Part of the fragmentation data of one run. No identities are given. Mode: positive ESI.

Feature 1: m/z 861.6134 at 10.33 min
strong (>30%): 101.096 467.305 550.434 583.398 802.885 803.235 803.547 859.273 859.612 859.947

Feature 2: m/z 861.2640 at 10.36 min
strong (>30%): 859.606 861.265
medium (5-30%): 175.132 186.123 467.288 802.525 802.869 858.598 859.274 859.757

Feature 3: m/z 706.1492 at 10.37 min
strong (>30%): 365.136 706.145
medium (5-30%): 87.044 200.122 316.200 337.108 366.141 371.235 703.815 704.481

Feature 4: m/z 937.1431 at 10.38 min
strong (>30%): 728.509 851.627 913.636 922.967 934.171 934.668 935.174
medium (5-30%): 648.398 822.246 903.012

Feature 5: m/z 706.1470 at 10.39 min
strong (>30%): 365.137 706.144
medium (5-30%): 87.044 117.094 337.110 366.141 686.802 703.825 704.148 704.464

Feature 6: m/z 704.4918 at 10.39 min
strong (>30%): 365.137
medium (5-30%): 87.042 117.092 175.135 226.949 366.136 661.445 699.838 701.407 702.518

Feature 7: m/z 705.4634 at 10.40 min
strong (>30%): 365.138 705.470
medium (5-30%): 81.031 87.044 117.094 175.131 203.133 366.139 702.477 703.810

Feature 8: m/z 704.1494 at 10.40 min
strong (>30%): 87.044 365.137
medium (5-30%): 81.032 117.093 175.136 186.132 233.177 366.138 539.346 645.088

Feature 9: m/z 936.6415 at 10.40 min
strong (>30%): 934.164 936.645
medium (5-30%): 337.102 913.630 915.585 932.144 932.645 933.017 933.632 934.656

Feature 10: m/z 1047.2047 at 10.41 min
strong (>30%): 1047.201
medium (5-30%): 87.044 117.093 1024.207 1024.656 1044.222 1044.729 1045.241
weak (<5%): 680.058 1023.702

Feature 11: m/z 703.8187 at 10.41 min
strong (>30%): 87.043 117.091 229.143 365.139 481.315 703.812
medium (5-30%): 175.133 203.128 690.145 699.985

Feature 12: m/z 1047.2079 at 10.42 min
strong (>30%): 1044.735 1047.203
medium (5-30%): 1044.226 1045.258
weak (<5%): 87.047 383.278 959.647 1001.662 1023.701 1024.704

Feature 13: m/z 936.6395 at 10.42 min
strong (>30%): 934.661 936.640
medium (5-30%): 158.125 913.644 914.127 914.643 932.163 933.139 934.174 934.797

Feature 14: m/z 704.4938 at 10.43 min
strong (>30%): 87.045 365.138
medium (5-30%): 175.134 200.124 203.131 305.871 366.141 661.441 699.824 702.491

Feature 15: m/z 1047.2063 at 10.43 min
strong (>30%): 1047.209
medium (5-30%): 87.046 117.088 1023.712 1024.222 1024.719 1044.230 1044.724 1045.236
weak (<5%): 145.085

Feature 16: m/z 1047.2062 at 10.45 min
strong (>30%): 1047.204
medium (5-30%): 87.044 1024.193 1044.219 1044.731 1045.231
weak (<5%): 959.639 1005.366 1024.704 1025.190

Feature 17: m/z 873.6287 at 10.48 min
strong (>30%): 559.516 560.521
medium (5-30%): 87.047 559.426 870.604 871.604
weak (<5%): 337.104 561.524 870.085 870.935

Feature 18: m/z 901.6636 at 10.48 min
strong (>30%): 559.517 560.518 899.615
medium (5-30%): 87.044 365.133 561.521 879.108 898.951 899.112 899.968

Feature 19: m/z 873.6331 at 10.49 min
strong (>30%): 559.514 560.517
medium (5-30%): 336.123 337.110 561.521 849.573 870.101 870.603 871.096 871.645

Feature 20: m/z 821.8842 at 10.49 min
strong (>30%): 820.228 821.888
medium (5-30%): 87.043 157.126 255.149 355.248 559.509 818.543 818.585 819.901

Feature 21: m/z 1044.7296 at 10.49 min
strong (>30%): 1044.735
medium (5-30%): 117.093 241.183 429.284 669.505 1023.695 1024.201 1024.719 1025.197 1042.261

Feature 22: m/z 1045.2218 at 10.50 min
strong (>30%): 87.042 1023.697 1024.203 1041.771 1042.249
medium (5-30%): 145.084 261.172 368.248 573.360 706.496

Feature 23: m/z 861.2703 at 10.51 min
strong (>30%): 861.264
medium (5-30%): 157.122 467.306 496.328 559.508 560.525 857.594 859.286 859.522 859.612

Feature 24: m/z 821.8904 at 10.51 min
strong (>30%): 819.900 820.243 821.891
medium (5-30%): 81.032 87.044 365.138 394.246 559.517 560.515 765.515

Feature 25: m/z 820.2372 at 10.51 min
strong (>30%): 87.044 276.843 371.247 790.872 816.056 816.547 816.602 817.057 818.596 820.237

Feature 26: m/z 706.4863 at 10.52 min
strong (>30%): 365.138 706.484
medium (5-30%): 81.030 87.043 186.127 366.137 703.821 704.150 704.479 704.832

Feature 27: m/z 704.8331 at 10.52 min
strong (>30%): 81.030 87.044 117.091 186.124 215.145 365.135
medium (5-30%): 99.080 229.146 244.168 247.830

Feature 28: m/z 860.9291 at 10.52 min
strong (>30%): 860.930
medium (5-30%): 87.043 554.366 559.527 641.425 803.558 853.588 854.595 857.641 859.284

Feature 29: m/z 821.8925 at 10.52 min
strong (>30%): 87.043 821.887
medium (5-30%): 353.913 571.381 785.539 818.086 818.590 818.917 819.893 820.235

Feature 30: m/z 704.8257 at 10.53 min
strong (>30%): 365.136
medium (5-30%): 81.032 87.044 117.094 175.137 229.140 244.170 371.237 702.488 704.825

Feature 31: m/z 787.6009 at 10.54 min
strong (>30%): 187.036 785.521 786.013 787.596
medium (5-30%): 87.045 247.832 757.006 763.029 784.548 784.896

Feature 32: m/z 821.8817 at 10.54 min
strong (>30%): 819.908 821.886
medium (5-30%): 87.044 117.094 365.144 685.441 818.246 818.578 819.239 820.254

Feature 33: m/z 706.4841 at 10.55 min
strong (>30%): 706.484
medium (5-30%): 81.031 117.091 215.142 365.138 366.135 703.814 704.150 704.482 704.828

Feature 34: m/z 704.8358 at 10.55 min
strong (>30%): 87.044 365.136 704.831
medium (5-30%): 115.075 117.089 186.125 233.173 244.166 366.139 701.510

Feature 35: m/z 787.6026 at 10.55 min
strong (>30%): 187.036 785.519 786.023 787.601
medium (5-30%): 87.043 124.089 623.555 747.488 783.534 783.872

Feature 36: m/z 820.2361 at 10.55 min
strong (>30%): 81.031 87.044 226.958 313.197 588.922 816.067 816.596 817.041 818.239 818.566

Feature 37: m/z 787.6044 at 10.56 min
strong (>30%): 187.037 785.514 786.021 787.602
medium (5-30%): 124.087 624.563 783.540 783.874 784.203 784.543

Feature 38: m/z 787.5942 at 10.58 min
strong (>30%): 187.038 785.521 786.034 787.599
medium (5-30%): 124.085 445.240 747.481 783.540 783.848 784.561

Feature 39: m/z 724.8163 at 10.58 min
strong (>30%): 685.433 686.437
medium (5-30%): 87.044 686.386 706.144 721.524 721.607 722.504 723.172 724.820

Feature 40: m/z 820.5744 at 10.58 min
strong (>30%): 87.046 229.140 365.137 799.059 806.559 816.060 816.563 818.574 818.952 820.565

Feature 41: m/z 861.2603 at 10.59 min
strong (>30%): 861.263
medium (5-30%): 175.132 857.078 859.281 859.551 859.612
weak (<5%): 87.044 244.170 612.915 858.601

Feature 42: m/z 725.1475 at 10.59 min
strong (>30%): 685.437 686.436 725.146
medium (5-30%): 87.041 706.136 707.146 721.509 722.160 723.165 723.488

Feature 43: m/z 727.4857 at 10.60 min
strong (>30%): 685.437 686.436 724.815 725.153 725.495 727.476
medium (5-30%): 226.952 706.151 724.997 725.825

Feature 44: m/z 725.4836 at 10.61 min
strong (>30%): 685.434 686.438 725.485
medium (5-30%): 87.042 687.442 706.162 706.474 722.522 723.170 723.834

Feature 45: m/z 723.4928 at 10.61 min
strong (>30%): 685.436 686.442
medium (5-30%): 87.043 175.135 506.367 687.447 721.503 721.633 721.987 723.501

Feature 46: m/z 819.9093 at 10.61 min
strong (>30%): 806.548 816.062 816.574 819.898
medium (5-30%): 203.124 230.143 706.166 815.577 816.920 817.579

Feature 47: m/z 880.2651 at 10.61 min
strong (>30%): 878.266 878.595 880.259
medium (5-30%): 87.044 115.078 200.125 226.951 860.920 864.933 877.946

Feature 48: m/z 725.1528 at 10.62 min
strong (>30%): 87.043 685.438 686.437 723.497 725.153
medium (5-30%): 706.486 721.495 722.522 722.632 723.155

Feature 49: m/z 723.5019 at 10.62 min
strong (>30%): 685.440 723.495
medium (5-30%): 81.033 87.043 200.121 686.444 704.475 720.130 720.475 721.494

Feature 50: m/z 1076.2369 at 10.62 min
strong (>30%): 1076.222
medium (5-30%): 87.044 175.135 319.213 596.378 879.933 1047.755 1073.204 1073.751 1073.938

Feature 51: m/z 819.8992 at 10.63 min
strong (>30%): 81.030 87.044 806.546 816.063 816.534 817.046 817.236 817.523 818.243 819.894

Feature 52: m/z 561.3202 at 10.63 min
strong (>30%): 559.519
medium (5-30%): 559.379 561.323

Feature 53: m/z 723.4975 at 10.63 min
strong (>30%): 87.044 685.438 686.442 723.499
medium (5-30%): 186.129 200.119 203.129 720.505 721.511 721.629

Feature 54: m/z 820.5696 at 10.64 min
strong (>30%): 818.601 818.920 820.558
medium (5-30%): 87.046 157.100 203.131 342.249 475.292 816.572 818.249

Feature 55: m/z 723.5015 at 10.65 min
strong (>30%): 87.045 287.184 685.446 721.516 723.500
medium (5-30%): 229.145 686.443 705.811 721.633 721.853

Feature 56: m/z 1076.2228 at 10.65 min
strong (>30%): 1073.757 1076.234
medium (5-30%): 117.040 217.168 765.499 947.084 1052.734 1053.744 1055.693 1074.242

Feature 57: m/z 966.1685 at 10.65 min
strong (>30%): 966.160
medium (5-30%): 295.187 921.607 932.137 936.750 943.158 943.690 963.176 963.682 964.181

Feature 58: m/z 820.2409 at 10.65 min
strong (>30%): 87.046 99.083 685.430 791.214 816.059 816.576 818.244 818.577
medium (5-30%): 276.846 475.301

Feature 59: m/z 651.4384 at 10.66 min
strong (>30%): 337.106
medium (5-30%): 338.108 647.756 648.437 649.411 651.437
weak (<5%): 648.113

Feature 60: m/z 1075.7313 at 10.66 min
strong (>30%): 1073.244 1073.757 1075.727
medium (5-30%): 87.044 203.126 923.565 1013.951 1047.215 1053.732 1057.542

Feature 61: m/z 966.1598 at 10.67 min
strong (>30%): 964.181 966.159
medium (5-30%): 87.046 184.895 371.237 921.625 961.656 962.662 963.185 963.695

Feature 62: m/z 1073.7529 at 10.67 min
strong (>30%): 117.091 203.129 1053.206 1073.747
medium (5-30%): 81.034 87.041 319.210 861.263 1052.729 1053.245

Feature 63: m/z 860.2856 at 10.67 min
strong (>30%): 117.087 255.155 505.336 600.494 670.459 791.010 853.581 858.292 858.588 860.276

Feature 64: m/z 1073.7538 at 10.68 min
strong (>30%): 87.043 1073.750
medium (5-30%): 99.079 708.502 823.524 881.593 1047.738 1053.235 1053.798 1071.272

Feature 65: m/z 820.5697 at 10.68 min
strong (>30%): 816.549 817.621 818.569 820.560
medium (5-30%): 203.132 316.222 787.028 816.872 817.061 817.709

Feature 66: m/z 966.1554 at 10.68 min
strong (>30%): 963.176 966.159
medium (5-30%): 590.488 725.166 961.666 962.121 963.652 963.683 964.213 964.261

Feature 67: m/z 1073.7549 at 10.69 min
strong (>30%): 87.044 1073.759
medium (5-30%): 203.125 337.118 1023.715 1052.720 1053.227 1053.726 1070.744 1071.806

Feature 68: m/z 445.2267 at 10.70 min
strong (>30%): 399.238 443.289 443.334
medium (5-30%): 247.999 293.137 315.103 334.121 357.189 431.260 443.239

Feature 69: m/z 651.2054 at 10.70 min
strong (>30%): 337.106
medium (5-30%): 338.109 648.111 648.446
weak (<5%): 337.020 339.101 647.436 649.420 649.451

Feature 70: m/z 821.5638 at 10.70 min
strong (>30%): 819.906 821.555
medium (5-30%): 87.045 117.089 175.133 203.132 255.155 287.184 803.212 806.549

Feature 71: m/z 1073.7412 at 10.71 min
strong (>30%): 87.044 1073.754
medium (5-30%): 145.095 187.141 255.158 573.217 1053.245 1053.740 1070.787 1071.272

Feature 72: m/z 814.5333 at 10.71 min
strong (>30%): 87.044 814.537
medium (5-30%): 117.090 186.126 233.179 789.202 791.545 811.563 812.064 812.551

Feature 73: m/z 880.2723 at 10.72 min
strong (>30%): 861.264 877.955 878.283 880.264
medium (5-30%): 87.044 864.599 876.634 877.727 878.599 878.722

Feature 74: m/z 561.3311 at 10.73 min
strong (>30%): 559.518
medium (5-30%): 559.384 561.327
weak (<5%): 515.336

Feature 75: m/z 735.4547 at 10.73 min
strong (>30%): 735.456
medium (5-30%): 226.949 421.225 423.801 689.449 690.440 733.174 733.489 733.536 733.630

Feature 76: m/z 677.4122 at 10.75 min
strong (>30%): 337.105 365.138 677.408
medium (5-30%): 338.113 366.141 631.408 675.444
weak (<5%): 496.338 573.356 663.454

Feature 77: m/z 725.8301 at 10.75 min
strong (>30%): 685.436 725.829
medium (5-30%): 87.044 200.121 203.130 686.442 723.164 723.501 723.843 724.177

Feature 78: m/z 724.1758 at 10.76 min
strong (>30%): 87.043 685.437 686.448 724.184
medium (5-30%): 117.094 215.148 229.141 684.448 721.503 721.849

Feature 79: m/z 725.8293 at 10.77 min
strong (>30%): 725.830
medium (5-30%): 81.030 87.044 117.094 685.437 686.436 723.161 723.496 723.836 724.174

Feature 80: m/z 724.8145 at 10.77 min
strong (>30%): 685.438 724.814
medium (5-30%): 87.044 117.090 200.122 244.170 337.107 686.440 723.171
weak (<5%): 229.141

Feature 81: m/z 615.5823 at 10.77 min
strong (>30%): 615.581
medium (5-30%): 87.046 235.159 573.365 596.389 611.886 612.403 612.748 613.334 613.421

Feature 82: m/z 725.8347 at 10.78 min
strong (>30%): 685.435 725.829
medium (5-30%): 81.031 87.045 117.090 686.439 723.160 723.493 723.837 724.177

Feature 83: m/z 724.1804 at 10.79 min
strong (>30%): 87.044 685.434 686.438
medium (5-30%): 99.080 117.091 175.130 200.122 305.872 721.528 722.628

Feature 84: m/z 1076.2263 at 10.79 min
strong (>30%): 1076.231
medium (5-30%): 87.043 1052.727 1053.204 1053.718 1073.236 1073.748 1074.251
weak (<5%): 990.159 1055.280

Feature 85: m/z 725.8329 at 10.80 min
strong (>30%): 725.831
medium (5-30%): 87.044 117.090 226.952 685.435 686.437 723.160 723.499 723.827 724.180

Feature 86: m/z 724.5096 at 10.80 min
strong (>30%): 87.043 685.435 686.445
medium (5-30%): 117.090 229.147 273.187 687.447 721.862 722.505 723.002

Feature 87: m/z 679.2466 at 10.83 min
strong (>30%): 337.106 365.135 677.412
medium (5-30%): 226.951 366.137 367.147 631.397 675.944 676.449 677.604

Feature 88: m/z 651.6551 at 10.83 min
strong (>30%): 337.105
medium (5-30%): 338.110 648.116 648.436 648.785 649.421
weak (<5%): 339.114

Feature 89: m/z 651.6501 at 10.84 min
strong (>30%): 337.106
medium (5-30%): 338.108 648.106
weak (<5%): 331.221 377.250 648.453 649.450

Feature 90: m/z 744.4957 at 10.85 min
strong (>30%): 744.498
medium (5-30%): 340.877 701.491 725.498 725.829 741.478 741.975 742.363 742.496 742.833

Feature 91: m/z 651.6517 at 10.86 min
strong (>30%): 337.105
medium (5-30%): 338.108 648.437 649.423
weak (<5%): 337.236

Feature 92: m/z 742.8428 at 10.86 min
strong (>30%): 226.953 308.192 435.690 670.952 701.482 725.145 739.011 739.200 740.158 740.513

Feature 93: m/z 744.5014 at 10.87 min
strong (>30%): 87.043 742.505 742.853 744.505
medium (5-30%): 99.080 117.091 258.165 725.829 726.160 741.175

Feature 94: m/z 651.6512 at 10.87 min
strong (>30%): 337.105
medium (5-30%): 338.112 648.110 648.440 649.399
weak (<5%): 99.082 339.105 365.151 649.125 649.471

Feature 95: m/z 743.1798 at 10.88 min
strong (>30%): 87.045 200.127 226.958 337.102 504.317 725.496 739.808 741.192 741.336 741.492

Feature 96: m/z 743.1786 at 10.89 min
strong (>30%): 81.031 87.044 145.088 261.171 315.211 337.106 729.169 739.593 740.840 743.175

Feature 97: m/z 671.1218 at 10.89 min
strong (>30%): 667.464 667.787 669.429 671.119
medium (5-30%): 87.044 99.086 577.247 649.417 668.097 668.618

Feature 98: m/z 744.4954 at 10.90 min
strong (>30%): 87.043 742.844 744.498
medium (5-30%): 117.095 725.830 741.485 741.535 741.885 742.518 742.771

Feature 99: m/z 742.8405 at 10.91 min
strong (>30%): 87.044 229.139 742.845
medium (5-30%): 337.104 341.195 423.234 475.279 603.437 740.164 741.183

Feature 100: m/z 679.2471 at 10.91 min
strong (>30%): 337.106 365.136 677.413
medium (5-30%): 226.958 338.110 366.145 631.403 675.956 676.459 676.949

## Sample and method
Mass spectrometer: maXis
Run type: pooled QC
Study: Danone fermentation study
MassIVE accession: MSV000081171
